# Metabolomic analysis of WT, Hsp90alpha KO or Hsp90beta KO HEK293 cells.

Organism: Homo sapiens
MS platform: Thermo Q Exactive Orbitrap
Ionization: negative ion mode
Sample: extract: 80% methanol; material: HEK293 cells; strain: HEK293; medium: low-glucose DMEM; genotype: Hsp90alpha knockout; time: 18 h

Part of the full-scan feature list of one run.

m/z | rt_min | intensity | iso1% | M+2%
506.085 | 12.59 | 5.1e4 | - | -
91.031 | 12.59 | 4.6e4 | - | -
198.893 | 12.59 | 3.9e4 | - | -
291.027 | 12.62 | 1.3e5 | - | -
169.051 | 12.62 | 5.9e4 | - | -
192.067 | 12.62 | 4.2e4 | - | -
339.036 | 12.64 | 1.4e5 | - | -
475.989 | 12.64 | 9.2e4 | - | -
130.061 | 12.64 | 8.3e4 | - | -
184.062 | 12.64 | 7.1e4 | - | -
414.886 | 12.64 | 5.6e4 | - | -
294.872 | 12.64 | 5.2e4 | - | -
101.036 | 12.64 | 4.7e4 | - | -
141.092 | 12.64 | 4.2e4 | - | -
172.025 | 12.66 | 1.3e5 | - | -
127.040 | 12.66 | 1.3e5 | - | -
392.026 | 12.66 | 6.2e4 | - | -
181.026 | 12.66 | 6.0e4 | - | -
534.990 | 12.66 | 4.7e4 | - | -
200.173 | 12.66 | 3.9e4 | - | -
198.959 | 12.66 | 3.7e4 | - | -
177.031 | 12.66 | 3.7e4 | - | -
573.968 | 12.68 | 5.8e4 | - | -
155.035 | 12.68 | 5.0e4 | - | -
251.148 | 12.68 | 3.7e4 | - | -
231.006 | 12.68 | 3.5e4 | - | -
155.002 | 12.70 | 3.6e5 | - | -
145.008 | 12.70 | 1.1e5 | - | -
149.028 | 12.70 | 7.2e4 | - | -
142.015 | 12.70 | 5.3e4 | - | -
437.013 | 12.70 | 3.8e4 | - | -
177.092 | 12.70 | 3.5e4 | - | -
608.839 | 12.72 | 2.2e5 | - | -
103.004 | 12.72 | 1.3e5 | - | -
294.050 | 12.72 | 1.1e5 | - | -
239.129 | 12.72 | 6.0e4 | - | -
902.784 | 12.72 | 6.0e4 | - | -
162.056 | 12.72 | 5.4e4 | - | -
163.040 | 12.72 | 4.8e4 | - | -
211.061 | 12.72 | 4.4e4 | - | -
96.976 | 12.72 | 3.9e4 | - | -
170.997 | 12.72 | 3.9e4 | - | -
296.056 | 12.74 | 1.9e5 | - | -
391.021 | 12.74 | 1.7e5 | - | -
706.822 | 12.74 | 1.1e5 | - | -
291.040 | 12.74 | 7.0e4 | - | -
100.040 | 12.74 | 4.3e4 | - | -
316.909 | 12.74 | 3.7e4 | - | -
172.062 | 12.74 | 3.7e4 | - | -
389.016 | 12.74 | 3.6e4 | - | -
394.033 | 12.76 | 1.3e5 | - | -
293.047 | 12.76 | 9.9e4 | - | -
166.026 | 12.76 | 9.1e4 | - | -
163.025 | 12.76 | 6.9e4 | - | -
166.018 | 12.76 | 6.2e4 | - | -
128.045 | 12.76 | 4.6e4 | - | -
128.072 | 12.76 | 4.3e4 | - | -
292.043 | 12.76 | 4.1e4 | - | -
171.041 | 12.76 | 3.9e4 | - | -
159.965 | 12.76 | 3.9e4 | - | -
178.015 | 12.76 | 3.6e4 | - | -
147.030 | 12.78 | 4.2e5 | - | -
387.010 | 12.78 | 2.2e5 | - | -
145.020 | 12.78 | 1.2e5 | - | -
145.010 | 12.78 | 1.1e5 | - | -
173.118 | 12.78 | 5.8e4 | - | -
145.025 | 12.78 | 4.7e4 | - | -
168.067 | 12.78 | 4.2e4 | - | -
289.033 | 12.80 | 4.2e5 | - | -
136.024 | 12.80 | 2.3e5 | - | -
532.841 | 12.80 | 1.4e5 | - | -
181.062 | 12.80 | 4.7e4 | - | -
254.913 | 12.80 | 4.3e4 | - | -
128.040 | 12.80 | 4.0e4 | - | -
307.985 | 12.80 | 3.8e4 | - | -
308.057 | 12.80 | 3.8e4 | - | -
90.011 | 12.80 | 3.6e4 | - | -
401.016 | 12.82 | 1.1e5 | - | -
434.864 | 12.82 | 1.0e5 | - | -
428.856 | 12.82 | 4.9e4 | - | -
206.057 | 12.82 | 4.7e4 | - | -
308.073 | 12.82 | 4.5e4 | - | -
99.009 | 12.85 | 2.1e5 | - | -
406.076 | 12.85 | 1.3e5 | - | -
280.983 | 12.85 | 7.3e4 | - | -
292.868 | 12.85 | 6.5e4 | - | -
425.047 | 12.85 | 4.3e4 | - | -
264.161 | 12.85 | 4.2e4 | - | -
162.982 | 12.85 | 4.1e4 | - | -
412.096 | 12.87 | 4.1e5 | 11 | 13
485.999 | 12.87 | 3.0e5 | 20 | -
117.010 | 12.87 | 1.2e5 | - | -
483.992 | 12.87 | 9.4e4 | - | -
630.824 | 12.87 | 8.6e4 | - | -
172.098 | 12.87 | 6.3e4 | - | -
502.030 | 12.87 | 6.2e4 | - | -
414.858 | 12.87 | 6.2e4 | - | -
424.076 | 12.87 | 6.1e4 | - | -
313.116 | 12.87 | 5.8e4 | - | -
158.127 | 12.87 | 5.3e4 | - | -
119.039 | 12.87 | 5.2e4 | - | -
624.806 | 12.87 | 5.1e4 | - | -
336.887 | 12.87 | 4.6e4 | - | -
264.973 | 12.87 | 4.3e4 | - | -
133.008 | 12.89 | 3.0e5 | - | -
308.099 | 12.89 | 2.7e5 | - | -
187.012 | 12.89 | 2.4e5 | - | -
241.012 | 12.89 | 1.1e5 | - | -
510.072 | 12.89 | 9.4e4 | - | -
284.988 | 12.89 | 8.9e4 | - | -
401.937 | 12.89 | 5.8e4 | - | -
160.061 | 12.89 | 5.6e4 | - | -
578.961 | 12.89 | 5.5e4 | - | -
477.932 | 12.89 | 5.4e4 | - | -
91.031 | 12.89 | 5.2e4 | - | -
406.033 | 12.89 | 5.0e4 | - | -
154.928 | 12.89 | 4.4e4 | - | -
330.879 | 12.89 | 4.0e4 | - | -
379.955 | 12.91 | 1.5e5 | - | -
386.016 | 12.91 | 1.5e5 | - | -
150.002 | 12.91 | 9.0e4 | - | -
499.915 | 12.91 | 6.9e4 | - | -
728.804 | 12.91 | 6.3e4 | - | -
300.103 | 12.91 | 5.2e4 | - | -
438.129 | 12.91 | 4.9e4 | - | -
180.067 | 12.91 | 4.4e4 | - | -
116.973 | 12.91 | 3.5e4 | - | -
72.993 | 12.93 | 1.4e5 | - | -
190.063 | 12.93 | 4.8e4 | - | -
327.070 | 12.95 | 6.8e4 | - | -
211.134 | 12.95 | 5.1e4 | - | -
96.512 | 12.95 | 4.1e4 | - | -
155.002 | 12.97 | 3.8e5 | - | -
252.973 | 12.97 | 1.8e5 | - | -
133.005 | 12.97 | 1.1e5 | - | -
364.944 | 12.97 | 1.1e5 | - | -
133.023 | 12.97 | 1.1e5 | - | -
350.950 | 12.97 | 9.5e4 | - | -
259.036 | 12.97 | 5.3e4 | - | -
220.887 | 12.97 | 4.2e4 | - | -
357.125 | 12.97 | 3.7e4 | - | -
119.039 | 12.97 | 3.6e4 | - | -
269.978 | 12.99 | 1.1e5 | - | -
127.004 | 12.99 | 9.8e4 | - | -
165.067 | 12.99 | 7.0e4 | - | -
821.911 | 12.99 | 4.7e4 | - | -
338.066 | 12.99 | 4.3e4 | - | -
341.999 | 12.99 | 4.3e4 | - | -
183.066 | 12.99 | 3.6e4 | - | -
338.989 | 13.01 | 1.5e5 | - | -
121.039 | 13.01 | 8.6e4 | - | -
417.020 | 13.01 | 6.9e4 | - | -
193.643 | 13.01 | 5.8e4 | - | -
706.968 | 13.01 | 5.8e4 | - | -
163.015 | 13.01 | 4.5e4 | - | -
114.003 | 13.01 | 4.2e4 | - | -
172.001 | 13.03 | 3.5e5 | - | -
71.014 | 13.03 | 3.3e5 | 7 | -
701.952 | 13.03 | 2.4e5 | - | -
723.932 | 13.03 | 1.4e5 | - | -
141.056 | 13.03 | 6.0e4 | - | -
306.023 | 13.03 | 5.4e4 | - | -
268.916 | 13.05 | 6.7e4 | - | -
303.012 | 13.07 | 2.6e5 | - | -
118.014 | 13.07 | 1.2e5 | - | -
362.051 | 13.07 | 1.2e5 | - | -
132.973 | 13.07 | 1.0e5 | - | -
739.899 | 13.07 | 7.5e4 | - | -
169.062 | 13.07 | 7.0e4 | - | -
284.268 | 13.07 | 6.6e4 | - | -
157.062 | 13.07 | 5.7e4 | - | -
99.045 | 13.07 | 5.3e4 | - | -
132.999 | 13.07 | 5.0e4 | - | -
101.036 | 13.07 | 4.5e4 | - | -
150.020 | 13.07 | 4.5e4 | - | -
172.062 | 13.07 | 4.3e4 | - | -
117.010 | 13.09 | 2.8e5 | - | -
319.044 | 13.09 | 2.4e5 | - | -
175.025 | 13.09 | 9.5e4 | - | -
169.994 | 13.09 | 6.3e4 | - | -
180.030 | 13.09 | 6.1e4 | - | -
178.051 | 13.09 | 5.5e4 | - | -
203.023 | 13.09 | 4.1e4 | - | -
140.046 | 13.11 | 1.0e5 | - | -
314.972 | 13.11 | 1.0e5 | - | -
254.959 | 13.11 | 9.6e4 | - | -
152.986 | 13.11 | 8.7e4 | - | -
296.993 | 13.11 | 7.9e4 | - | -
73.912 | 13.11 | 6.3e4 | - | -
166.975 | 13.11 | 5.3e4 | - | -
140.994 | 13.11 | 5.2e4 | - | -
91.050 | 13.11 | 5.2e4 | - | -
540.054 | 13.11 | 4.5e4 | - | -
407.997 | 13.11 | 3.3e4 | - | -
155.002 | 13.13 | 3.8e5 | - | -
201.026 | 13.13 | 2.4e5 | - | -
264.981 | 13.13 | 2.0e5 | - | -
212.981 | 13.13 | 8.2e4 | - | -
367.067 | 13.13 | 7.6e4 | - | -
289.452 | 13.13 | 7.0e4 | - | -
101.321 | 13.13 | 4.5e4 | - | -
139.040 | 13.13 | 4.5e4 | - | -
116.007 | 13.15 | 3.2e5 | - | -
430.036 | 13.15 | 2.9e5 | - | -
294.485 | 13.15 | 2.5e5 | - | -
281.464 | 13.15 | 2.3e5 | 28 | -
519.482 | 13.15 | 1.7e5 | 52 | -
294.991 | 13.15 | 1.5e5 | - | -
560.168 | 13.15 | 1.4e5 | - | -
174.992 | 13.15 | 1.1e5 | - | -
286.478 | 13.15 | 1.1e5 | - | -
565.964 | 13.15 | 1.0e5 | - | -
133.052 | 13.15 | 8.8e4 | - | -
641.918 | 13.15 | 8.5e4 | - | -
185.057 | 13.15 | 6.7e4 | - | -
119.031 | 13.15 | 5.6e4 | - | -
192.067 | 13.15 | 4.3e4 | - | -
312.464 | 13.17 | 3.6e5 | 24 | -
516.973 | 13.17 | 3.1e5 | 41 | -
592.999 | 13.17 | 3.0e5 | 28 | -
608.985 | 13.17 | 2.7e5 | 22 | -
517.975 | 13.17 | 1.7e5 | - | -
604.972 | 13.17 | 1.6e5 | - | -
265.482 | 13.17 | 1.2e5 | - | -
536.069 | 13.17 | 1.1e5 | - | -
266.982 | 13.17 | 1.1e5 | - | -
282.462 | 13.17 | 1.0e5 | - | -
135.051 | 13.17 | 1.0e5 | - | -
527.470 | 13.17 | 1.0e5 | - | -
535.037 | 13.17 | 8.8e4 | - | -
283.972 | 13.17 | 8.1e4 | - | -
313.464 | 13.17 | 6.5e4 | - | -
199.098 | 13.17 | 5.1e4 | - | -
130.015 | 13.17 | 4.7e4 | - | -
128.018 | 13.17 | 4.6e4 | - | -
154.026 | 13.17 | 4.5e4 | - | -
126.936 | 13.17 | 4.0e4 | - | -
264.474 | 13.19 | 3.4e5 | - | -
74.025 | 13.19 | 3.1e5 | - | -
252.993 | 13.19 | 2.3e5 | - | -
303.983 | 13.19 | 1.9e5 | 42 | -
524.962 | 13.19 | 1.5e5 | - | -
202.987 | 13.19 | 9.8e4 | - | -
264.039 | 13.19 | 7.3e4 | - | -
192.959 | 13.19 | 7.1e4 | - | -
222.077 | 13.19 | 6.0e4 | - | -
520.482 | 13.19 | 5.7e4 | - | -
182.021 | 13.19 | 5.6e4 | - | -
91.031 | 13.19 | 5.1e4 | - | -
133.041 | 13.19 | 4.6e4 | - | -
261.029 | 13.19 | 4.0e4 | - | -
683.204 | 13.19 | 3.5e4 | - | -
527.971 | 13.21 | 3.1e5 | - | -
505.958 | 13.21 | 1.3e5 | - | -
253.996 | 13.21 | 1.2e5 | - | -
605.974 | 13.21 | 1.2e5 | 61 | -
320.453 | 13.21 | 1.1e5 | - | -
505.937 | 13.21 | 6.7e4 | - | -
302.980 | 13.21 | 6.4e4 | - | -
80.975 | 13.21 | 5.2e4 | - | -
149.061 | 13.21 | 3.4e4 | - | -
126.500 | 13.23 | 1.5e5 | - | -
96.972 | 13.23 | 1.2e5 | - | -
723.922 | 13.23 | 8.3e4 | - | -
295.493 | 13.23 | 8.3e4 | - | -
518.477 | 13.23 | 7.1e4 | - | -
253.983 | 13.23 | 6.7e4 | - | -
335.077 | 13.23 | 5.8e4 | - | -
115.860 | 13.23 | 5.2e4 | - | -
127.125 | 13.23 | 5.1e4 | - | -
220.996 | 13.23 | 4.3e4 | - | -
139.999 | 13.23 | 4.3e4 | - | -
525.464 | 13.23 | 4.2e4 | - | -
511.035 | 13.23 | 3.6e4 | - | -
573.953 | 13.25 | 7.8e4 | - | -
199.134 | 13.25 | 4.7e4 | - | -
167.010 | 13.25 | 4.6e4 | - | -
306.753 | 13.25 | 4.5e4 | - | -
128.040 | 13.25 | 3.8e4 | - | -
669.050 | 13.25 | 3.5e4 | - | -
162.056 | 13.27 | 6.7e4 | - | -
349.054 | 13.27 | 6.6e4 | - | -
220.887 | 13.27 | 4.6e4 | - | -
448.835 | 13.27 | 3.3e4 | - | -
532.987 | 13.30 | 7.9e4 | - | -
165.019 | 13.30 | 6.5e4 | - | -
227.087 | 13.30 | 4.3e4 | - | -
90.011 | 13.30 | 4.0e4 | - | -
485.101 | 13.30 | 3.6e4 | - | -
83.025 | 13.32 | 1.4e5 | - | -
313.995 | 13.32 | 9.9e4 | - | -
130.061 | 13.32 | 9.1e4 | - | -
168.030 | 13.32 | 8.1e4 | - | -
167.035 | 13.32 | 4.0e4 | - | -
208.036 | 13.32 | 3.7e4 | - | -
488.112 | 13.34 | 7.6e4 | - | -
103.004 | 13.34 | 4.0e4 | - | -
625.954 | 13.36 | 2.8e5 | - | -
136.024 | 13.36 | 1.9e5 | - | -
112.529 | 13.36 | 4.8e4 | - | -
95.976 | 13.36 | 3.8e4 | - | -
113.266 | 13.36 | 3.6e4 | - | -
97.029 | 13.36 | 3.6e4 | - | -
723.933 | 13.38 | 1.2e5 | - | -
504.986 | 13.38 | 8.4e4 | - | -
78.957 | 13.38 | 6.8e4 | - | -
162.031 | 13.38 | 6.1e4 | - | -
403.023 | 13.38 | 4.6e4 | - | -
180.067 | 13.38 | 4.2e4 | - | -
171.041 | 13.38 | 4.1e4 | - | -
119.025 | 13.38 | 4.1e4 | - | -
915.028 | 13.40 | 7.6e4 | - | -
522.954 | 13.40 | 5.5e4 | - | -
195.041 | 13.40 | 3.4e4 | - | -
275.089 | 13.42 | 1.5e5 | - | -
130.061 | 13.42 | 8.5e4 | - | -
598.951 | 13.42 | 7.1e4 | - | -
143.046 | 13.42 | 6.4e4 | - | -
910.011 | 13.42 | 6.1e4 | - | -
134.025 | 13.42 | 5.3e4 | - | -
310.985 | 13.42 | 5.2e4 | - | -
742.078 | 13.44 | 3.1e5 | 30 | 12
747.095 | 13.44 | 5.7e4 | - | -
321.055 | 13.44 | 5.3e4 | - | -
163.040 | 13.44 | 4.6e4 | - | -
626.957 | 13.44 | 4.3e4 | 64 | -
429.994 | 13.44 | 3.5e4 | - | -
503.982 | 13.46 | 1.5e5 | - | -
197.895 | 13.46 | 7.2e4 | - | -
840.063 | 13.46 | 6.2e4 | - | -
620.936 | 13.46 | 4.4e4 | - | -
502.921 | 13.46 | 4.3e4 | - | -
260.026 | 13.46 | 3.8e4 | - | -
630.971 | 13.48 | 6.1e4 | - | -
122.033 | 13.48 | 5.7e4 | - | -
424.977 | 13.48 | 4.8e4 | - | -
196.951 | 13.50 | 5.2e4 | - | -
178.884 | 13.50 | 4.7e4 | - | -
643.123 | 13.50 | 4.6e4 | - | -
194.900 | 13.50 | 4.1e4 | - | -
163.015 | 13.50 | 3.8e4 | - | -
357.000 | 13.52 | 1.3e5 | - | -
370.990 | 13.52 | 1.1e5 | - | -
436.043 | 13.52 | 5.3e4 | - | -
213.150 | 13.52 | 5.0e4 | - | -
272.019 | 13.52 | 4.8e4 | - | -
169.098 | 13.52 | 3.5e4 | - | -
387.552 | 13.52 | 3.3e4 | - | -
390.901 | 13.54 | 6.2e4 | - | -
157.025 | 13.54 | 5.9e4 | - | -
152.986 | 13.56 | 8.3e4 | - | -
254.913 | 13.56 | 6.3e4 | - | -
193.953 | 13.56 | 5.3e4 | - | -
340.062 | 13.56 | 4.0e4 | - | -
119.039 | 13.56 | 3.9e4 | - | -
334.880 | 13.56 | 3.7e4 | - | -
294.995 | 13.56 | 3.4e4 | - | -
103.004 | 13.56 | 3.3e4 | - | -
134.037 | 13.58 | 6.6e4 | - | -
91.030 | 13.58 | 4.3e4 | - | -
119.054 | 13.58 | 3.6e4 | - | -
275.010 | 13.63 | 3.1e5 | - | -
272.000 | 13.63 | 1.3e5 | - | -
308.978 | 13.63 | 1.2e5 | - | -
372.987 | 13.63 | 7.8e4 | - | -
261.073 | 13.63 | 4.8e4 | - | -
369.977 | 13.65 | 4.5e4 | - | -
499.988 | 13.67 | 9.0e4 | - | -
164.035 | 13.67 | 6.9e4 | - | -
615.152 | 13.67 | 3.7e4 | - | -
597.967 | 13.67 | 3.5e4 | - | -
156.001 | 13.67 | 3.5e4 | - | -
119.039 | 13.69 | 4.0e4 | - | -
119.032 | 13.69 | 3.9e4 | - | -
304.061 | 13.69 | 3.4e4 | - | -
305.045 | 13.69 | 3.3e4 | - | -
190.036 | 13.71 | 1.5e5 | - | -
405.021 | 13.71 | 1.2e5 | - | -
130.061 | 13.71 | 8.5e4 | - | -
387.972 | 13.71 | 7.1e4 | - | -
364.039 | 13.71 | 4.1e4 | - | -
104.757 | 13.71 | 4.1e4 | - | -
158.082 | 13.73 | 2.4e5 | - | -
202.072 | 13.73 | 1.7e5 | - | -
404.017 | 13.73 | 1.5e5 | - | -
829.095 | 13.73 | 1.1e5 | - | -
406.024 | 13.73 | 6.4e4 | - | -
505.005 | 13.73 | 3.8e4 | - | -
633.133 | 13.75 | 2.9e5 | 28 | 12
731.114 | 13.75 | 2.0e5 | 27 | -
228.051 | 13.75 | 1.4e5 | - | -
807.113 | 13.75 | 1.2e5 | 34 | -
306.574 | 13.75 | 8.2e4 | - | -
374.555 | 13.75 | 4.4e4 | - | -
317.099 | 13.75 | 4.4e4 | - | -
905.094 | 13.75 | 3.9e4 | - | -
456.689 | 13.75 | 3.5e4 | - | -
308.072 | 13.75 | 3.5e4 | - | -
140.072 | 13.77 | 4.6e4 | - | -
130.061 | 13.79 | 7.4e4 | - | -
